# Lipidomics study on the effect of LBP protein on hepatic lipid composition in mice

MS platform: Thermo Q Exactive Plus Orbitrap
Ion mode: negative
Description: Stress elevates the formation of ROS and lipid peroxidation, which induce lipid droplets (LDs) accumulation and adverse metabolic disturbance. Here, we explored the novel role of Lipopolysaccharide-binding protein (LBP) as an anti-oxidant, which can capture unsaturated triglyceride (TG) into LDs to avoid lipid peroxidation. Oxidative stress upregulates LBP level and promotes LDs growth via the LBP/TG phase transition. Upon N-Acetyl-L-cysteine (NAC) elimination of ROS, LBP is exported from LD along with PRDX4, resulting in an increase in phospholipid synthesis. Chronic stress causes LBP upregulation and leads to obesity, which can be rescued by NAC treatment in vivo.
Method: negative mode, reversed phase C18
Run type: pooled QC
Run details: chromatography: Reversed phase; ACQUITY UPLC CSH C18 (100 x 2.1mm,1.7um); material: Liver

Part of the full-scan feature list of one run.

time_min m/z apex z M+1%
10.44 762.5023 1.8e6 1 47
10.44 850.5537 1.5e6 1 57
10.44 885.5429 1.3e6 1 54
10.44 828.5704 1.1e6 - -
10.46 892.6010 1.7e6 1 69
10.46 724.5246 1.3e6 1 51
10.48 784.5053 1.5e6 1 48
10.50 716.5194 4.9e7 1 45
10.50 889.5750 1.8e6 - -
10.50 1552.1226 1.4e6 1 110
10.52 1484.0611 1.4e6 1 109
10.52 836.5287 1.0e6 - -
10.57 766.5340 7.7e8 1 49
10.57 1534.0758 2.5e7 1 100
10.57 766.1471 1.3e6 2 123
10.57 1560.0904 1.1e6 1 86
10.59 792.5501 1.6e7 1 52
10.63 834.5225 7.2e6 1 49
10.63 868.6027 1.1e6 - -
10.63 915.5914 1.0e6 1 89
10.65 880.6022 1.3e7 1 51
10.65 1480.8803 2.3e6 1 78
10.70 856.6020 1.0e8 1 52
10.70 924.5897 4.7e6 1 51
10.70 1668.2066 1.2e6 1 106
10.70 214.1504 1.2e6 - -
10.72 789.6086 1.2e6 - -
10.74 818.5875 5.5e6 1 58
10.74 1454.8644 5.0e6 1 85
10.74 1554.1376 1.6e6 1 93
10.76 742.5346 2.1e8 1 46
10.76 774.5395 1.8e7 1 52
10.76 1486.0757 3.3e6 1 96
10.79 750.5394 1.3e7 1 46
10.79 810.5223 6.3e6 1 49
10.79 804.5479 4.4e6 1 50
10.79 584.5226 3.4e6 1 39
10.81 868.6021 5.8e6 1 57
10.81 764.5770 3.3e6 1 45
10.85 790.5923 6.0e6 1 50
10.88 1099.2660 2.2e6 1 100
10.88 223.0264 1.2e6 - -
10.88 239.0578 1.1e6 - -
10.90 265.1460 1.9e6 1 13
10.92 840.6080 2.5e6 1 50
10.92 804.5723 1.9e6 1 44
10.92 628.5489 1.1e6 1 42
10.94 780.5504 1.4e7 1 52
10.94 776.5538 5.4e6 1 53
10.94 848.5375 1.9e6 1 54
10.97 752.5554 2.8e6 1 52
10.97 596.5227 2.0e6 1 39
10.97 563.5013 1.2e6 1 39
10.99 792.5502 2.7e7 1 52
10.99 844.6023 1.2e7 1 52
10.99 860.5373 2.8e6 1 57
10.99 912.5895 1.2e6 1 59
11.01 882.6180 6.5e6 1 55
11.04 768.5502 6.5e7 1 48
11.04 836.5375 6.1e6 1 52
11.04 906.6180 5.2e6 1 57
11.04 904.5247 1.3e6 1 54
11.06 856.6023 6.0e6 1 55
11.08 730.5356 2.2e6 1 43
11.10 700.5248 5.2e6 1 45
11.10 886.5115 1.2e6 1 54
11.13 750.5400 5.5e7 1 47
11.13 780.5505 2.4e7 1 48
11.13 776.5556 6.7e6 1 49
11.13 818.5274 5.2e6 1 50
11.13 848.5385 2.1e6 1 55
11.15 756.5506 1.5e6 1 52
11.15 316.7368 1.2e6 - -
11.15 816.6082 1.1e6 1 52
11.22 806.5875 2.7e7 1 49
11.22 874.5743 3.4e6 1 50
11.24 897.6272 1.2e6 1 56
11.26 829.6401 1.2e7 1 52
11.26 1468.8804 1.6e6 1 83
11.26 702.5403 1.2e6 1 51
11.26 870.6186 1.2e6 - -
11.29 1185.7283 5.3e6 1 70
11.29 871.6141 1.5e6 1 43
11.31 832.6025 1.2e8 1 49
11.31 803.6242 2.0e7 1 50
11.31 900.5897 5.7e6 1 51
11.31 752.5557 5.6e6 1 45
11.31 1620.2046 1.6e6 1 97
11.31 778.5709 1.5e6 1 42
11.31 208.1505 1.3e6 2 15
11.33 756.5505 3.9e6 1 49
11.35 794.5663 2.0e7 1 52
11.35 818.5665 7.6e6 1 50
11.35 726.5402 4.4e6 1 47
11.38 882.6179 1.0e7 1 56
11.38 862.5530 1.2e6 1 45
11.40 855.6550 1.2e7 1 54
11.42 768.5503 5.9e6 1 46
11.42 923.6426 1.5e6 1 69
11.47 829.6400 9.7e6 1 51
11.47 897.6270 1.7e6 1 55
11.51 265.1461 3.3e6 1 12
11.51 884.6334 1.7e6 1 58
11.51 681.5082 1.1e6 1 42
11.54 776.5559 4.0e6 1 52
11.54 728.5560 3.9e6 1 45
11.56 858.6182 2.3e7 1 53
11.56 926.6058 2.9e6 1 52
11.58 610.5381 3.1e7 1 41
11.58 600.5097 6.2e6 1 41
11.58 718.5353 4.6e6 1 43
11.58 692.4445 2.6e6 1 46
11.58 627.5283 1.8e6 1 41
11.60 752.5555 2.0e6 1 49
11.65 744.5507 3.9e7 1 46
11.65 812.5381 5.6e6 1 50
11.65 820.5810 2.2e6 1 49
11.65 880.5246 1.6e6 1 51
11.69 794.5663 2.5e7 1 50
11.69 826.6372 1.7e6 1 49
11.71 862.5533 3.9e6 1 51
11.71 662.5695 2.1e6 1 49
11.71 930.5408 1.2e6 1 54
11.74 636.5538 3.7e6 1 42
11.74 718.4602 1.9e6 1 46
11.74 790.5934 1.8e6 1 50
11.74 744.4759 1.3e6 1 48
11.74 626.5252 1.3e6 - -
11.76 800.6214 7.0e6 1 52
11.76 882.5280 1.6e6 1 46
11.78 1482.8969 5.4e6 1 90
11.78 906.6299 2.2e6 1 53
11.83 843.6556 8.7e6 1 53
11.83 911.6435 1.8e6 1 51
11.83 852.6524 1.8e6 1 53
11.83 875.6815 1.6e6 1 50
11.85 884.6341 2.2e6 - -
11.85 688.5849 1.3e6 1 49
11.88 846.6182 1.8e6 1 52
11.90 817.6400 1.3e7 1 51
11.90 770.5665 9.0e6 1 47
11.90 802.5718 5.3e6 1 50
11.90 885.6301 2.7e6 1 46
11.90 849.6660 1.5e6 1 53
11.90 838.5540 1.3e6 1 49
11.92 778.5715 1.1e7 1 53
11.92 846.5587 1.7e6 1 47
11.97 792.6086 1.4e6 1 50
12.01 612.5542 1.7e6 1 39
12.01 694.4604 1.3e6 1 43
12.04 843.6557 2.5e6 1 53
12.06 1187.7446 2.1e6 1 69
12.08 804.5878 1.8e6 1 51
12.11 780.5874 2.2e6 1 50
12.15 650.5699 1.4e6 1 47
12.15 732.4762 1.1e6 1 44
12.18 614.5255 1.3e6 1 39
12.18 796.5823 1.2e6 1 49
12.20 624.5542 3.1e6 1 40
12.20 706.4606 2.4e6 1 41
12.25 778.5716 6.6e6 1 50
12.25 728.5562 2.4e6 1 47
12.25 846.5593 1.4e6 1 54
12.27 872.6787 1.8e6 1 54
12.32 846.6638 3.3e6 1 46
12.32 814.6373 2.9e6 1 54
12.34 860.6334 3.3e6 1 52
12.34 834.6190 2.6e6 1 51
12.34 993.6453 1.9e6 1 53
12.34 1016.7209 1.5e6 1 59
12.36 925.6579 8.9e6 1 55
12.36 1670.3414 1.7e6 1 116
12.36 797.6463 1.3e6 1 52
12.39 857.6701 1.1e8 1 55
12.39 214.4175 1.3e6 2 15
12.39 847.6387 1.1e6 1 54
12.41 990.7046 1.7e6 1 57
12.43 730.5713 1.9e6 1 45
12.43 1248.3022 1.5e6 1 107
12.43 1247.3012 1.2e6 - -
12.46 831.6548 1.5e8 1 52
12.46 1618.3103 2.5e6 1 102
12.46 780.5870 2.2e6 1 52
12.46 771.6307 1.8e6 1 51
12.46 207.9136 1.7e6 2 14
12.46 293.1738 1.1e6 - -
12.48 899.6420 8.1e6 1 53
12.48 754.5708 1.1e6 1 52
12.50 821.6273 1.6e6 1 49
12.52 967.6295 1.3e6 1 59
12.55 265.1461 2.0e6 1 12
12.59 925.6583 1.7e6 1 55
12.66 886.6498 1.3e6 1 58
12.66 756.5872 1.2e6 1 46
12.68 772.5821 8.3e6 1 48
12.68 840.5693 1.6e6 1 50
12.68 746.5663 1.1e6 1 48
12.71 664.5849 2.8e7 1 47
12.71 746.4915 1.4e7 1 46
12.71 654.5565 9.3e6 1 59
12.71 798.5979 1.5e6 1 54
12.71 732.5723 1.2e6 1 48
12.75 638.5694 3.8e7 1 44
12.75 720.4758 1.2e7 1 43
12.75 628.5409 9.8e6 1 44
12.75 706.5564 1.2e6 1 36
12.77 854.6680 1.5e7 1 59
12.77 844.6394 2.8e6 - -
12.77 922.6555 2.6e6 1 62
12.77 936.5752 1.3e6 1 58
12.77 846.6376 1.1e6 1 52
12.80 859.6857 2.7e6 1 56
12.80 822.5965 1.2e6 1 51
12.82 690.5999 3.8e7 1 48
12.82 772.5066 1.2e7 1 46
12.82 680.5715 8.1e6 1 52
12.82 707.5901 3.6e6 1 47
12.82 758.5877 1.2e6 1 54
12.84 846.6760 4.1e6 - -
12.87 828.6523 3.5e7 1 53
12.87 896.6390 6.6e6 1 53
12.87 818.6239 5.5e6 1 51
12.87 833.6702 3.2e6 1 48
12.87 910.5586 3.0e6 1 43
12.87 964.6268 1.3e6 1 59
12.89 664.5846 2.9e7 1 48
12.91 746.4911 1.1e7 1 45
12.91 654.5561 7.0e6 - -
12.91 656.5540 2.5e6 1 46
12.93 871.6869 1.2e6 1 60
13.00 845.6701 5.0e7 1 53
13.00 913.6576 8.5e6 1 54
13.00 981.6452 2.5e6 1 51
13.00 877.6968 2.0e6 1 51
13.00 835.6425 1.2e6 1 49
13.00 686.5723 1.1e6 1 43
13.16 640.5855 1.8e6 1 40
13.16 722.4919 1.2e6 1 46
13.21 710.6270 4.3e6 1 47
13.21 792.5337 2.8e6 1 47
13.21 700.5982 1.7e6 1 60
13.21 842.6687 1.1e6 - -
13.23 760.5071 9.5e6 1 46
13.25 678.6006 1.5e7 1 48
13.25 668.5723 5.8e6 1 50
13.25 695.5908 2.1e6 1 46
13.27 684.6111 5.0e6 1 45
13.27 766.5168 3.1e6 1 43
13.27 674.5826 2.0e6 1 39
13.32 652.5850 2.0e7 1 45
13.32 734.4915 9.9e6 1 41
13.32 642.5566 7.2e6 1 44
13.34 720.5723 1.1e6 1 45
13.39 842.6682 9.7e6 1 51
13.39 832.6394 2.2e6 1 50
13.39 910.6556 1.8e6 1 58
13.39 874.6942 1.7e6 1 58
13.39 924.5751 1.3e6 1 54
13.43 678.6003 7.9e6 1 46
13.43 760.5069 4.4e6 1 48
13.43 668.5721 2.7e6 - -
13.43 695.5907 1.0e6 1 49
13.46 1018.7365 1.7e6 1 66
13.48 726.5554 2.2e6 1 56
13.50 996.6642 1.4e6 1 31
13.52 859.6857 9.0e7 1 54
13.52 927.6737 9.8e6 1 55
13.52 849.6579 1.5e6 1 54
13.52 1674.3735 1.3e6 1 107
13.52 799.6613 1.0e6 1 54
13.57 995.6610 2.4e6 - -
13.57 766.5352 1.2e6 1 51
13.57 850.5572 1.1e6 - -
13.57 826.5561 1.1e6 - -
13.66 748.5072 2.9e6 1 43
13.66 656.5725 1.6e6 1 42
13.75 692.6153 1.7e8 1 49
13.75 682.5877 3.0e7 1 49
13.75 774.5224 2.8e7 1 46
13.75 709.6058 8.9e6 1 47
13.75 760.6029 2.7e6 1 46
13.75 646.6105 1.7e6 1 49
13.80 698.6257 2.3e6 1 56
13.84 666.6001 2.0e8 1 47
13.84 656.5722 3.2e7 1 45
13.84 748.5066 2.7e7 1 46
13.84 734.5875 2.7e6 1 45
13.84 620.5952 2.2e6 1 43
13.86 873.7043 2.3e6 1 60
13.89 856.6835 1.7e7 1 56
13.89 924.6710 3.1e6 1 60
13.91 846.6547 3.3e6 1 49
13.91 861.7014 1.6e6 1 49
13.91 938.5905 1.5e6 1 50
13.95 692.6159 1.7e7 1 49
13.95 774.5227 1.1e7 1 48
13.95 682.5875 6.7e6 - -
13.95 709.6063 2.5e6 1 50
13.98 670.5780 3.3e6 1 45
13.98 752.4843 1.5e6 1 45
14.05 873.7024 2.9e6 1 57
14.07 248.9587 1.1e6 - -
14.12 316.9457 1.2e6 - -
14.14 694.6317 6.6e6 1 46
14.14 776.5385 3.4e6 1 49
14.14 684.6037 2.0e6 1 53
14.18 680.6162 1.1e7 1 47
14.18 762.5231 4.3e6 1 49
14.18 670.5881 3.3e6 1 46
14.21 668.6165 1.1e7 1 48
14.21 750.5227 5.0e6 1 44
14.21 658.5881 2.7e6 1 44
14.25 706.6321 2.0e6 1 51
14.25 788.5389 1.2e6 1 52
14.30 712.6423 4.7e6 1 47
14.30 794.5494 2.3e6 1 48
14.30 702.6137 1.9e6 1 45
14.34 680.6157 7.0e7 1 47
14.34 762.5224 2.2e7 1 47
14.34 670.5877 2.0e7 1 45
14.34 697.6060 5.6e6 1 48
14.34 748.6029 1.3e6 1 45
14.69 682.6320 2.5e6 1 45
14.69 764.5388 1.9e6 1 42
14.80 694.6312 1.4e8 1 48
14.80 684.6032 2.9e7 1 45
14.80 776.5381 2.8e7 1 47
14.80 711.6216 8.1e6 1 47
14.80 762.6191 2.1e6 1 51
14.80 648.6260 1.5e6 1 39
14.93 276.7973 1.2e6 - -
14.96 794.6179 1.1e6 1 56
15.02 1445.9413 1.2e6 1 91
15.05 790.5540 3.4e6 1 47
15.05 698.6187 1.7e6 1 47
15.07 708.6471 4.3e6 1 48
15.09 696.6472 4.7e6 1 51
15.09 778.5538 2.6e6 1 47
15.09 686.6189 1.4e6 1 49
15.12 1495.9561 2.7e6 1 94
15.16 892.7355 1.7e6 1 61
15.21 708.6473 4.3e6 1 50
15.21 790.5541 2.8e6 1 47
15.21 698.6188 1.7e6 1 47
15.28 1395.9254 1.3e6 1 78
15.30 1471.9507 2.6e6 1 92
15.30 265.1461 1.8e6 1 14
15.32 1421.9404 1.3e7 1 88
15.32 1443.9225 2.1e6 1 89
15.39 1447.9545 5.7e7 1 90
15.41 1469.9369 2.9e6 1 95
15.41 723.4747 1.0e6 2 97
15.51 1473.9703 1.0e7 1 93
15.53 1495.9529 1.3e6 1 94
15.71 1423.9565 5.9e6 1 86
15.76 1449.9705 3.2e7 1 88
15.76 1471.9528 2.6e6 1 92
15.83 1475.9859 6.8e6 1 90
15.94 820.7358 3.1e6 1 58
15.96 846.7510 1.5e6 1 59
16.05 1425.9719 3.3e6 1 84
16.05 1473.9682 1.5e6 1 93
16.07 1451.9862 1.2e7 1 87
16.07 231.9297 1.6e6 - -
16.10 1478.0015 3.2e6 1 92
16.10 725.4901 1.5e6 2 95
16.19 948.7976 1.1e6 1 68
16.33 1427.9875 2.2e6 1 85
16.33 1401.9716 1.4e6 1 85
16.33 1454.0005 1.1e6 1 79
16.35 848.7667 1.1e6 1 59
16.51 1002.8448 2.2e6 1 71
16.56 976.8289 5.1e6 1 68
16.67 928.8292 1.8e6 1 65
16.69 902.8134 2.7e6 1 62
16.69 876.7978 2.7e6 1 61
16.88 1004.8605 1.4e6 1 76
16.97 930.8447 1.1e7 1 68
16.97 956.8603 3.5e6 1 71
16.99 904.8290 1.4e7 1 63
17.15 918.8448 3.0e6 1 62
17.15 766.5349 1.7e6 1 47
17.15 762.5037 1.3e6 1 44
17.15 944.8602 1.2e6 1 66
17.15 826.5563 1.0e6 1 51
17.15 802.5564 1.0e6 1 50
17.24 958.8760 3.7e6 1 69
17.26 932.8604 1.0e7 1 66
17.48 960.8919 1.7e6 1 67
18.05 444.6403 3.3e6 - -
18.05 380.7115 2.8e6 - -
18.05 446.6372 1.8e6 1 14
18.05 352.7052 1.3e6 - -
18.05 354.7021 1.2e6 1 9
18.90 249.9763 1.9e6 - -
19.15 379.6797 1.0e6 1 3
19.65 265.1461 2.5e6 - -
20.00 444.6403 2.3e6 - -
20.00 446.6372 1.4e6 1 13
20.00 276.7973 1.3e6 - -
20.27 231.9298 1.3e6 - -
20.34 380.7115 1.7e6 - -
20.41 367.9040 1.1e6 1 15
20.59 452.9199 4.7e6 1 9
20.59 520.9068 4.4e6 1 10
20.59 316.9456 4.3e6 1 6
20.59 384.9329 3.8e6 1 8
20.59 248.9587 3.0e6 1 5
20.62 588.8944 4.0e6 1 10
20.62 656.8817 2.6e6 1 11
20.62 724.8687 2.0e6 1 12
20.62 792.8560 1.3e6 1 16
20.77 394.8881 2.0e6 1 9
